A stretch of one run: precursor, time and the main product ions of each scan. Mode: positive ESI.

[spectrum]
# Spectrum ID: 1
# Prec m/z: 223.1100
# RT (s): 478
peak 149.0240 8 | peak 191.0815 100 | peak 192.0899 7 | peak 199.9975 5 | peak 207.0325 17 | peak 223.1094 56

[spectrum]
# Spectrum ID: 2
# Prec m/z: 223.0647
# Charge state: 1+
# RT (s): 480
peak 149.0239 6 | peak 160.0628 3 | peak 191.0817 100 | peak 192.0895 8 | peak 207.0313 5 | peak 223.0628 34

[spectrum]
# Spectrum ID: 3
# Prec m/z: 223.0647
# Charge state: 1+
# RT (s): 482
peak 92.8629 4 | peak 149.0237 10 | peak 172.8062 4 | peak 191.0819 100 | peak 207.0324 9 | peak 223.0638 36

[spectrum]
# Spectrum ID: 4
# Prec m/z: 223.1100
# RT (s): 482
peak 76.9199 3 | peak 84.9545 4 | peak 149.0229 5 | peak 163.0877 4 | peak 177.0659 5 | peak 191.0816 100 | peak 192.0895 8 | peak 207.0324 8
peak 223.1087 43

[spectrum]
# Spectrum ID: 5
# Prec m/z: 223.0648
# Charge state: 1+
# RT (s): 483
peak 53.8931 4 | peak 53.9284 4 | peak 63.9581 4 | peak 149.0240 10 | peak 191.0817 100 | peak 199.9960 6 | peak 207.0324 7 | peak 220.1213 5
peak 223.0625 43

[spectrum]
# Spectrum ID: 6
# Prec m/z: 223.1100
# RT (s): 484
peak 64.0751 4 | peak 72.9171 4 | peak 104.8532 4 | peak 149.0233 5 | peak 191.0817 100 | peak 192.0903 5 | peak 196.2155 4 | peak 196.9358 5
peak 207.0318 11 | peak 223.1082 40

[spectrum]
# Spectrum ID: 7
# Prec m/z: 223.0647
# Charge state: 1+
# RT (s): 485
peak 73.0292 4 | peak 149.0235 8 | peak 191.0816 100 | peak 207.0327 8 | peak 223.0632 37

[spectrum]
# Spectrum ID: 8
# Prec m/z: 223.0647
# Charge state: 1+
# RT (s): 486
peak 54.9908 4 | peak 86.9751 5 | peak 149.0237 10 | peak 191.0816 100 | peak 192.0904 7 | peak 199.9974 5 | peak 207.0324 9 | peak 223.0639 36

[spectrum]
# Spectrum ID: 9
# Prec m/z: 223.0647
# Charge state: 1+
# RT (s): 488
peak 73.0297 5 | peak 149.0244 7 | peak 156.1019 4 | peak 191.0816 100 | peak 207.0336 5 | peak 223.0638 46

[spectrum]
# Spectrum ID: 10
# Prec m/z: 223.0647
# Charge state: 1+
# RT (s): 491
peak 55.0499 5 | peak 73.0293 7 | peak 83.8930 5 | peak 108.9716 6 | peak 165.8318 6 | peak 191.0815 100 | peak 199.9967 7 | peak 207.0326 11
peak 218.1550 7 | peak 223.0640 58

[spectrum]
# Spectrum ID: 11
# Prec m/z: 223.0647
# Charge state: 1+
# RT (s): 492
peak 76.9814 5 | peak 149.0239 11 | peak 191.0817 100 | peak 207.0327 11 | peak 223.0639 75

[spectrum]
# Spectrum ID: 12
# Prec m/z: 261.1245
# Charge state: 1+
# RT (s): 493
peak 66.0548 5 | peak 70.0661 46 | peak 107.0492 6 | peak 122.0806 6 | peak 136.0757 67 | peak 155.0817 7 | peak 237.9087 9 | peak 261.1284 100

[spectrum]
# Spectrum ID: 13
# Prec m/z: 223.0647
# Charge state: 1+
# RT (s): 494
peak 149.0231 11 | peak 191.0814 100 | peak 199.9976 13 | peak 209.9782 8 | peak 223.0638 79

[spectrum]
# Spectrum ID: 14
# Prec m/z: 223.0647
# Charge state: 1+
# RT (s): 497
peak 149.0231 13 | peak 191.0812 76 | peak 207.0316 19 | peak 223.0635 100

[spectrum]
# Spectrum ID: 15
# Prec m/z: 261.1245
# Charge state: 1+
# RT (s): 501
peak 70.0662 56 | peak 98.0607 7 | peak 101.9372 4 | peak 107.0499 15 | peak 136.0758 86 | peak 155.0817 15 | peak 164.9235 4 | peak 193.0869 4
peak 233.1279 5 | peak 237.9088 5 | peak 256.3149 4 | peak 261.1278 100

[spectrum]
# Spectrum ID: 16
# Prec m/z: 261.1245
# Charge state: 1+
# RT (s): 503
peak 70.0661 71 | peak 98.0608 6 | peak 107.0497 8 | peak 136.0759 75 | peak 147.0444 4 | peak 155.0812 8 | peak 228.1817 3 | peak 233.1304 3
peak 237.9088 8 | peak 261.1267 100

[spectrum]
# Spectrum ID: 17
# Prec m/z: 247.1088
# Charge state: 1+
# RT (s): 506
peak 187.0867 100 | peak 215.0819 8 | peak 237.0189 13 | peak 247.1074 93

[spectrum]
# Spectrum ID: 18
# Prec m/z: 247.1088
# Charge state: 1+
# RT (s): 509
peak 58.9991 6 | peak 84.9604 7 | peak 183.1542 7 | peak 187.0864 100 | peak 215.0819 13 | peak 237.0193 10 | peak 247.1080 72

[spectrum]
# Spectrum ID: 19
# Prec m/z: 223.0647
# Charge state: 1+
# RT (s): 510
peak 136.1211 10 | peak 149.0236 36 | peak 191.0819 39 | peak 196.1154 10 | peak 199.9971 10 | peak 207.0317 22 | peak 223.0637 100

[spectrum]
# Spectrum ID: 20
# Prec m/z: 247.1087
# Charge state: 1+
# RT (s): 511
peak 93.8784 6 | peak 140.8272 6 | peak 187.0867 100 | peak 215.0809 12 | peak 237.0186 32 | peak 247.1074 75

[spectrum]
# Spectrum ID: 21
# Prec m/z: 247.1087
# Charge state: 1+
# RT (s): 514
peak 59.0752 5 | peak 84.9600 8 | peak 94.9978 7 | peak 99.9045 6 | peak 187.0867 100 | peak 215.0814 15 | peak 215.8237 7 | peak 237.0191 36
peak 247.1083 70

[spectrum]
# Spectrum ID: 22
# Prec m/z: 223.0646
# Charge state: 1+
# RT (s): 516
peak 66.0034 8 | peak 73.9676 9 | peak 149.0233 14 | peak 191.0818 36 | peak 199.9968 21 | peak 207.0325 23 | peak 223.0642 100

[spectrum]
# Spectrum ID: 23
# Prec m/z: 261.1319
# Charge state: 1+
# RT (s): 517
peak 70.0661 20 | peak 136.0759 29 | peak 237.9094 10 | peak 261.1300 100

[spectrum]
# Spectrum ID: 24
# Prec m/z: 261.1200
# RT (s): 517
peak 70.0662 85 | peak 95.8867 11 | peak 98.0612 8 | peak 100.8593 9 | peak 107.0499 18 | peak 136.0755 100 | peak 155.0811 14 | peak 233.1285 15
peak 237.9086 14

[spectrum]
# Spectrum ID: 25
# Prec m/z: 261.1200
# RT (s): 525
peak 55.9570 7 | peak 58.9599 7 | peak 70.0661 100 | peak 136.0763 99 | peak 155.0815 12 | peak 202.7684 8 | peak 206.0225 9 | peak 233.1279 11
peak 237.9086 20

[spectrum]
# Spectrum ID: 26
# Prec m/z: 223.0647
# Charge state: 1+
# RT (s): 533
peak 73.0294 29 | peak 86.9138 13 | peak 103.9284 12 | peak 149.0230 23 | peak 163.0427 13 | peak 186.0130 12 | peak 191.0817 18 | peak 199.9958 17
peak 207.0320 20 | peak 223.0631 100

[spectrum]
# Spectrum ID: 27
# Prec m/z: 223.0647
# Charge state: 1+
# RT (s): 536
peak 56.8937 10 | peak 73.0478 14 | peak 130.8887 13 | peak 149.0242 19 | peak 155.1894 12 | peak 190.9471 12 | peak 191.0821 14 | peak 223.0636 100

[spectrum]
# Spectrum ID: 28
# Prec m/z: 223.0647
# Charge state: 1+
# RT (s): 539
peak 65.9638 11 | peak 73.0297 11 | peak 93.9140 13 | peak 149.0239 27 | peak 191.0828 19 | peak 199.9981 25 | peak 207.0327 21 | peak 223.0638 100

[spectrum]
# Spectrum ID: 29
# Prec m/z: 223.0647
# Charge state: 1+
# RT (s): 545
peak 91.0183 13 | peak 138.8226 12 | peak 142.9621 15 | peak 149.0232 29 | peak 207.0323 53 | peak 223.0640 100

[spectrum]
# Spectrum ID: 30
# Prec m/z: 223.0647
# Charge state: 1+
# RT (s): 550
peak 80.9948 12 | peak 95.0861 14 | peak 149.0233 58 | peak 176.9813 13 | peak 191.0820 16 | peak 223.0638 100

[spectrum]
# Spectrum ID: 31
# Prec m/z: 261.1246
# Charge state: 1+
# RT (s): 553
peak 70.0661 92 | peak 98.0606 19 | peak 107.0496 20 | peak 136.0759 100 | peak 155.0816 16 | peak 233.1287 14 | peak 237.9082 6 | peak 261.1233 92

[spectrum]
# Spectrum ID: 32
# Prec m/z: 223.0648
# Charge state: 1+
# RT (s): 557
peak 113.0574 15 | peak 138.0870 12 | peak 149.0231 20 | peak 199.9965 21 | peak 207.0308 14 | peak 223.0630 100

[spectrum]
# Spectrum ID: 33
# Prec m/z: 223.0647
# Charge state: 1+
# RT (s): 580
peak 87.9560 10 | peak 119.9517 13 | peak 136.9497 13 | peak 149.0241 23 | peak 174.8016 13 | peak 181.7849 13 | peak 199.9964 13 | peak 223.0626 100

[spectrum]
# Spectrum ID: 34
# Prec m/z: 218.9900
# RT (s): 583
peak 136.9317 7 | peak 154.9420 28 | peak 172.9530 100 | peak 190.9643 49

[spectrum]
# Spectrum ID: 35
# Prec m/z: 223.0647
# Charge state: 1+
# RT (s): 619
peak 50.9157 11 | peak 78.9735 17 | peak 87.9905 14 | peak 149.0237 23 | peak 199.9965 30 | peak 201.2124 13 | peak 207.0337 19 | peak 223.0646 100

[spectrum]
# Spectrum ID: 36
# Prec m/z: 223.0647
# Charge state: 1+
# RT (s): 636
peak 51.9188 15 | peak 96.9955 15 | peak 124.9925 19 | peak 162.1363 15 | peak 176.9809 25 | peak 223.0639 100

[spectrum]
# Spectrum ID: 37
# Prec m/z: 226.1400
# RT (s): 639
peak 90.0072 5 | peak 136.8850 6 | peak 138.0910 11 | peak 161.9702 7 | peak 179.9563 10 | peak 208.0965 43 | peak 208.1332 59 | peak 220.9058 6
peak 226.1435 100

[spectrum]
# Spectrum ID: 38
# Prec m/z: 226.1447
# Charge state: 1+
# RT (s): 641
peak 62.0115 4 | peak 89.9665 5 | peak 101.9399 4 | peak 107.8528 5 | peak 117.9802 10 | peak 138.0918 20 | peak 152.0686 6 | peak 161.9691 6
peak 203.0608 11 | peak 208.0975 33 | peak 208.1329 49 | peak 226.1434 100

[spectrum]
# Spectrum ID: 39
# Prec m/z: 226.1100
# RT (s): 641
peak 117.9795 9 | peak 138.0923 9 | peak 184.9696 7 | peak 208.0975 40 | peak 208.1332 71 | peak 226.1090 100

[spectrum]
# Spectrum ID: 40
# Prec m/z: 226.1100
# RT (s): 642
peak 68.0506 5 | peak 70.0899 5 | peak 86.0118 6 | peak 95.0219 6 | peak 138.0914 11 | peak 208.0965 48 | peak 208.1330 58 | peak 226.1080 100

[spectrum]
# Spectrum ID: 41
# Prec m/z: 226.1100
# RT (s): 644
peak 51.0542 5 | peak 138.0913 7 | peak 203.0593 10 | peak 208.0973 56 | peak 208.1330 57 | peak 221.0703 15 | peak 226.1080 100

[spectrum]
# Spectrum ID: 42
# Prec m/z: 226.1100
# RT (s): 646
peak 98.8777 5 | peak 100.9987 5 | peak 117.9793 6 | peak 138.0921 15 | peak 152.0701 6 | peak 162.0910 7 | peak 179.9559 9 | peak 208.0970 51
peak 208.1332 47 | peak 221.0685 9 | peak 226.1085 100

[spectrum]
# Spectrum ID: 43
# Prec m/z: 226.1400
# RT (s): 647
peak 80.9519 10 | peak 111.8629 7 | peak 117.9807 11 | peak 119.9715 9 | peak 138.0918 10 | peak 161.9706 12 | peak 179.1476 9 | peak 184.9691 10
peak 203.0609 13 | peak 203.9348 8 | peak 204.0063 8 | peak 208.0982 33 | peak 208.1342 39 | peak 226.1430 100

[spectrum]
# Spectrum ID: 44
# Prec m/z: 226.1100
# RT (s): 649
peak 70.0602 6 | peak 117.9801 7 | peak 138.0917 7 | peak 166.0863 7 | peak 180.1031 7 | peak 191.1922 6 | peak 208.0980 26 | peak 208.1343 29
peak 226.1083 100

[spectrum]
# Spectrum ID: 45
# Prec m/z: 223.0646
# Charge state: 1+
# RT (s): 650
peak 56.9460 14 | peak 66.9288 13 | peak 88.1071 14 | peak 136.1613 15 | peak 149.0241 27 | peak 223.0644 100

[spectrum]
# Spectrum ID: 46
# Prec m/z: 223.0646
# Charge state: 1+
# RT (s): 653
peak 149.0236 35 | peak 199.9969 25 | peak 223.0642 100

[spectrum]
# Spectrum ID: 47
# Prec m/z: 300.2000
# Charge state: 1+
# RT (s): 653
peak 89.0605 100 | peak 121.0334 6 | peak 133.0859 70 | peak 177.1131 10 | peak 183.9387 7 | peak 224.9596 6

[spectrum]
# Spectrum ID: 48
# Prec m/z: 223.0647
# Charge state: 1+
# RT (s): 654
peak 54.0389 13 | peak 69.9010 17 | peak 140.0595 20 | peak 149.0241 25 | peak 199.9967 32 | peak 207.0336 18 | peak 223.0643 100

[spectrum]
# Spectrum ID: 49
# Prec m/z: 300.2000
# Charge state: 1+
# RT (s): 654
peak 89.0604 100 | peak 133.0859 74 | peak 157.8456 7 | peak 162.8414 7 | peak 170.1475 7 | peak 177.1126 9 | peak 283.1753 14

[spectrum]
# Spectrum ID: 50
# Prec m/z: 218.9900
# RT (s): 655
peak 71.9222 5 | peak 154.9421 30 | peak 172.9526 100 | peak 190.9641 48 | peak 210.1452 5

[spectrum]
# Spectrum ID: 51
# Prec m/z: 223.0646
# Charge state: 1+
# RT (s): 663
peak 70.9474 15 | peak 138.9332 19 | peak 149.0237 33 | peak 199.9977 27 | peak 212.7993 19 | peak 223.0647 100

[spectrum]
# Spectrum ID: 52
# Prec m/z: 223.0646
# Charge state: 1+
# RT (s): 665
peak 54.0399 12 | peak 113.9632 17 | peak 117.8352 15 | peak 149.0233 64 | peak 168.9854 14 | peak 199.9961 23 | peak 223.0635 100

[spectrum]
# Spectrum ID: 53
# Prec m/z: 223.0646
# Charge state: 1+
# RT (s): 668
peak 63.9205 16 | peak 65.0824 15 | peak 149.0232 32 | peak 176.9800 19 | peak 199.9969 42 | peak 207.0321 23 | peak 223.0642 100

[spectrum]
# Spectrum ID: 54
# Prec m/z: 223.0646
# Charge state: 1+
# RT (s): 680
peak 79.9933 16 | peak 111.1037 21 | peak 149.0238 81 | peak 199.9964 20 | peak 207.0321 23 | peak 223.0643 100

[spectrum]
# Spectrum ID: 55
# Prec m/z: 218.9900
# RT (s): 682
peak 62.0905 4 | peak 86.8864 5 | peak 154.9416 11 | peak 172.9530 100 | peak 190.9642 40 | peak 195.9681 6 | peak 215.0980 5

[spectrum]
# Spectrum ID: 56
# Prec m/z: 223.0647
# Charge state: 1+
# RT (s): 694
peak 74.9848 20 | peak 82.9984 22 | peak 96.9623 23 | peak 149.0237 100 | peak 176.9453 22 | peak 199.9974 50 | peak 223.0646 92

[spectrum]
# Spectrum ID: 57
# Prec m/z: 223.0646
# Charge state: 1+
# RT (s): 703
peak 83.9449 18 | peak 146.9024 22 | peak 149.0243 28 | peak 207.0328 42 | peak 223.0648 100

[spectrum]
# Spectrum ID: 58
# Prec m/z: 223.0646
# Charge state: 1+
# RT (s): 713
peak 149.0238 22 | peak 176.9809 19 | peak 199.9969 60 | peak 223.0646 100

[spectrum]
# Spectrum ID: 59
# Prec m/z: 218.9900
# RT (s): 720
peak 71.0657 5 | peak 71.0814 5 | peak 87.8672 6 | peak 88.9196 6 | peak 154.9420 28 | peak 172.9530 100 | peak 190.9636 66 | peak 195.8918 7
peak 201.8994 6

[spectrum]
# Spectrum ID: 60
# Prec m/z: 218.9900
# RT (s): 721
peak 67.0176 5 | peak 83.0963 5 | peak 154.9419 31 | peak 172.9530 100 | peak 190.9633 36

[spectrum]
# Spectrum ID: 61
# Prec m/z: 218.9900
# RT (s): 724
peak 58.9839 4 | peak 90.9861 5 | peak 112.9632 5 | peak 154.9418 20 | peak 164.0423 6 | peak 172.9527 100 | peak 190.9656 48 | peak 214.1049 5

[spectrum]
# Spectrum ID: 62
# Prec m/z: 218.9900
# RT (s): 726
peak 117.9308 5 | peak 136.9317 7 | peak 154.9425 14 | peak 169.1170 6 | peak 172.9527 100 | peak 190.9646 56

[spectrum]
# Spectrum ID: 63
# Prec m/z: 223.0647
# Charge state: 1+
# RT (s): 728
peak 54.0174 15 | peak 125.8909 18 | peak 144.8895 17 | peak 149.0241 20 | peak 176.9801 31 | peak 178.9666 22 | peak 192.8705 19 | peak 223.0640 100

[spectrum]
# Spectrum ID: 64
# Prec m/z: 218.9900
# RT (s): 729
peak 69.0314 5 | peak 100.9918 5 | peak 154.9417 26 | peak 172.9527 100 | peak 190.9643 55

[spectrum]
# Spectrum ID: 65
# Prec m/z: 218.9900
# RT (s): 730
peak 78.0193 5 | peak 154.9421 22 | peak 172.9527 100 | peak 190.9641 50

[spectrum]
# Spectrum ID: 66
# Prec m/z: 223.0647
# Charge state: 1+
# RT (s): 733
peak 51.9311 16 | peak 52.9986 17 | peak 128.0397 21 | peak 149.0234 36 | peak 199.9971 37 | peak 223.0642 100

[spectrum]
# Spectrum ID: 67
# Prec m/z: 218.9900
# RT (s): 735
peak 154.9419 23 | peak 172.9532 100 | peak 190.9648 51

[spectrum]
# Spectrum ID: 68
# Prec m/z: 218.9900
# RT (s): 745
peak 58.9170 5 | peak 75.9512 6 | peak 95.9637 6 | peak 100.0610 7 | peak 103.1021 5 | peak 154.9421 15 | peak 172.9526 100 | peak 190.9643 59

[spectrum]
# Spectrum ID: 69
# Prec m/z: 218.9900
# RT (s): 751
peak 105.8533 6 | peak 120.0814 12 | peak 136.9323 9 | peak 154.9422 25 | peak 172.9529 100 | peak 177.9348 6 | peak 190.9654 57

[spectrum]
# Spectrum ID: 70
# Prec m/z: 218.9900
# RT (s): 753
peak 63.9479 5 | peak 120.0811 24 | peak 136.9323 6 | peak 154.9423 26 | peak 172.9528 100 | peak 190.9652 43 | peak 195.9440 7 | peak 195.9697 9

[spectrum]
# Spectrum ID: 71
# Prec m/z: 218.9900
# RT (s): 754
peak 120.0817 28 | peak 154.9424 19 | peak 172.9525 100 | peak 175.8126 5 | peak 190.9645 56 | peak 206.0590 6

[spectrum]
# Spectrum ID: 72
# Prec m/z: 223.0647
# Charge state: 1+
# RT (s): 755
peak 149.0239 51 | peak 176.9811 21 | peak 199.9974 46 | peak 223.0651 100

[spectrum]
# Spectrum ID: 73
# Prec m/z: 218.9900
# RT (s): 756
peak 120.0811 26 | peak 154.9420 27 | peak 163.9659 7 | peak 172.9528 100 | peak 190.9644 68 | peak 202.1308 6

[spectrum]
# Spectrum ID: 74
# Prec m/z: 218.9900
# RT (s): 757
peak 78.0371 5 | peak 107.9945 6 | peak 120.0812 32 | peak 124.9585 5 | peak 154.9421 25 | peak 172.9528 100 | peak 190.9640 53

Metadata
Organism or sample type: Streptomyces coelicolor
Acquired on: Diones UltiMate 3000
Preparation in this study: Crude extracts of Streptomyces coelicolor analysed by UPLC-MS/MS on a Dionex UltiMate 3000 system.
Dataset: Streptomyces data August 2019
Accession: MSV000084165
